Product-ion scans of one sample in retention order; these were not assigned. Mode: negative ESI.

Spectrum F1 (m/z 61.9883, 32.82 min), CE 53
61.9883 100

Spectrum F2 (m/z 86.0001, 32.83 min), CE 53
54.7422 5
71.3349 4
86.0002 100

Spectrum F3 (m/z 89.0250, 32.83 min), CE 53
58.7506 8
63.8481 7
75.6538 9
76.1503 8
89.0251 100

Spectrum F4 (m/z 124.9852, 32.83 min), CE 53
51.4466 3
52.4422 3
61.9883 100
82.1460 4
83.2799 4
84.7844 3
86.4604 3
88.8368 3
91.9917 6
96.9612 12
111.3388 3
123.2341 3

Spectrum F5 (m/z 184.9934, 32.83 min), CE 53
58.9792 11
68.9957 100
91.9905 16
114.9917 19

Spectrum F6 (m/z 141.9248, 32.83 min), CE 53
60.0189 18
91.9916 46
95.9552 20
99.9267 100
109.9352 57

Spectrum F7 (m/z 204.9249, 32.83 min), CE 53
61.5425 7
61.9883 100

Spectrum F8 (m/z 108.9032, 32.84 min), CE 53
72.5273 58
75.9845 50
86.7229 50
91.9930 100

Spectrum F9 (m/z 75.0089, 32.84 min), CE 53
55.8633 23
72.7824 25
75.0091 100

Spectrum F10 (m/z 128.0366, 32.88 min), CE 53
52.6516 13
68.3136 15
77.7640 16
79.8972 18
116.3701 17
128.0367 100

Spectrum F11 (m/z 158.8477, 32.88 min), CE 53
53.1451 69
59.4626 93
59.5554 75
62.0541 86
72.6687 100

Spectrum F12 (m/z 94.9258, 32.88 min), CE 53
52.7882 48
72.7932 56
81.0270 66
91.9908 100
94.9260 97

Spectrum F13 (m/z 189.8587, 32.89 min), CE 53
60.9714 10
61.9882 100
91.9919 16
102.0766 10
112.0348 14
136.0190 11
143.8665 24
159.9132 11
161.8771 21

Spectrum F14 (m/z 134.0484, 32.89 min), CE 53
61.9656 18
74.9568 22
91.9908 54
107.0376 50
134.0487 100

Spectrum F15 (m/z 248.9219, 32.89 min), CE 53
61.9885 26
91.9906 64
94.9900 27
99.9268 100
106.8657 25

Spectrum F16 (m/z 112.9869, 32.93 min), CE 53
68.9958 100
112.9870 4

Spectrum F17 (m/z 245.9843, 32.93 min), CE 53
61.9883 100
68.9958 2

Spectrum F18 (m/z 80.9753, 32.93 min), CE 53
52.9752 92
68.2431 100

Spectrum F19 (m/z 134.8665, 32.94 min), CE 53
50.9960 4
65.0146 14
66.0098 7
91.9922 10
92.0262 28
134.8667 100

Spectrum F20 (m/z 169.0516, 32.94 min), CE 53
55.4592 52
56.4974 54
60.2359 67
63.4729 63
83.0145 100
85.0299 68
87.3039 65
95.8503 66
111.2041 71
169.0529 81

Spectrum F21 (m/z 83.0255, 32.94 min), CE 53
51.6862 7
52.9794 8
57.4271 8
68.3930 8
83.0256 100

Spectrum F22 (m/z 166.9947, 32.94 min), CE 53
68.9958 100
81.1974 13
81.2583 13
92.0842 16
101.9135 14
129.3115 15

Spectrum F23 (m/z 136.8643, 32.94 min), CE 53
65.9985 34
79.9575 16
91.9894 35
136.8638 100

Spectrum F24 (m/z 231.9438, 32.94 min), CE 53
61.9883 100
63.0520 5
91.9935 7
99.9272 18
121.0283 4
158.1936 5
171.8071 5

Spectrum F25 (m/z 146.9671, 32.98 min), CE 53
61.9883 100

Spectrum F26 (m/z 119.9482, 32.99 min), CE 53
61.9884 100

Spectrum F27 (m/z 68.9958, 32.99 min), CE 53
50.6761 91
60.5095 100
61.5941 94

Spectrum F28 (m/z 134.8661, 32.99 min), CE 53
56.9634 6
65.0147 14
92.0264 30
99.9269 12
134.8669 100

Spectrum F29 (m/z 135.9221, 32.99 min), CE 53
51.5815 6
61.9883 100
68.8298 5
69.3627 6
71.9793 5
84.5044 5
122.1931 7

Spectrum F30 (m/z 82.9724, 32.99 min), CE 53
54.5804 74
57.0362 79
59.5717 87
61.9601 97
65.3508 91
67.6587 100

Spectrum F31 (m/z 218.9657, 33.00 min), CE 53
61.9883 19
68.9958 100
112.9871 30
127.0736 15
154.9489 19
186.1956 14
187.0125 15

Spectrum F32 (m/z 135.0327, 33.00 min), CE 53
54.9765 19
65.0146 68
67.8807 22
75.9476 23
91.9910 76
92.0263 100
99.9268 59
125.1123 21
135.0325 98

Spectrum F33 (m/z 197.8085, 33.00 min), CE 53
54.8320 23
61.9883 100
63.1665 23
63.3010 23
63.5194 22
68.9958 34
75.5217 22
77.1354 24
117.6643 25
140.2573 30
162.8409 58

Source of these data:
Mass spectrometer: Thermo Q Exactive Orbitrap
Run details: run type: pooled QC; chromatography: HILIC; Merck SeQuant ZIC-HILIC (150 x 2.1 mm, 5 µm); material: Duodenum; treatment group: Quality Control; sample source: Quality Control
Data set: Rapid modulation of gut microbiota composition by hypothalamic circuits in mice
